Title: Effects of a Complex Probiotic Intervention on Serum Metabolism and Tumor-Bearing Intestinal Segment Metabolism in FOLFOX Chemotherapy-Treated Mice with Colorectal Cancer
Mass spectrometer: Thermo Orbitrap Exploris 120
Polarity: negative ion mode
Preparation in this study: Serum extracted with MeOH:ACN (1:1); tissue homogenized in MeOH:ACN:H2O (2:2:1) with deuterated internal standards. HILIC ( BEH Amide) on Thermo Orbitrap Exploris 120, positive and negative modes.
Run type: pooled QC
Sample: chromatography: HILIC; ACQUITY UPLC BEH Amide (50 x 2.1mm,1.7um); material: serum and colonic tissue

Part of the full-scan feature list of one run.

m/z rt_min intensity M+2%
165.040 4.58 2.8e5 -
358.964 4.58 1.6e5 -
191.030 4.60 4.3e5 -
617.006 4.60 2.2e5 -
519.030 4.62 4.5e5 -
421.053 4.62 2.8e5 -
714.983 4.62 2.4e5 -
323.076 4.62 2.4e5 -
812.959 4.62 1.9e5 -
638.988 4.62 1.7e5 -
217.015 4.62 1.6e5 -
392.071 4.63 2.7e5 -
168.042 4.64 1.5e6 -
378.011 4.64 1.2e6 3
561.076 4.64 4.9e5 -
757.029 4.64 3.0e5 -
671.941 4.64 2.9e5 -
791.899 4.64 2.0e5 -
362.037 4.64 2.0e5 -
681.035 4.64 1.8e5 -
583.058 4.64 1.5e5 -
475.988 4.65 1.8e6 -
399.993 4.65 5.0e5 -
659.053 4.65 4.2e5 -
463.100 4.65 3.4e5 -
855.006 4.65 2.4e5 -
513.944 4.65 2.3e5 -
611.920 4.65 2.1e5 -
425.144 4.65 1.8e5 -
573.964 4.66 8.9e5 -
497.970 4.66 6.2e5 -
693.923 4.66 3.5e5 -
415.967 4.66 1.9e5 -
779.011 4.66 1.5e5 -
338.987 4.67 1.3e6 -
595.946 4.67 4.9e5 -
428.855 4.70 4.2e5 -
526.831 4.70 1.7e5 -
510.859 4.71 2.2e5 -
532.841 4.73 2.7e5 -
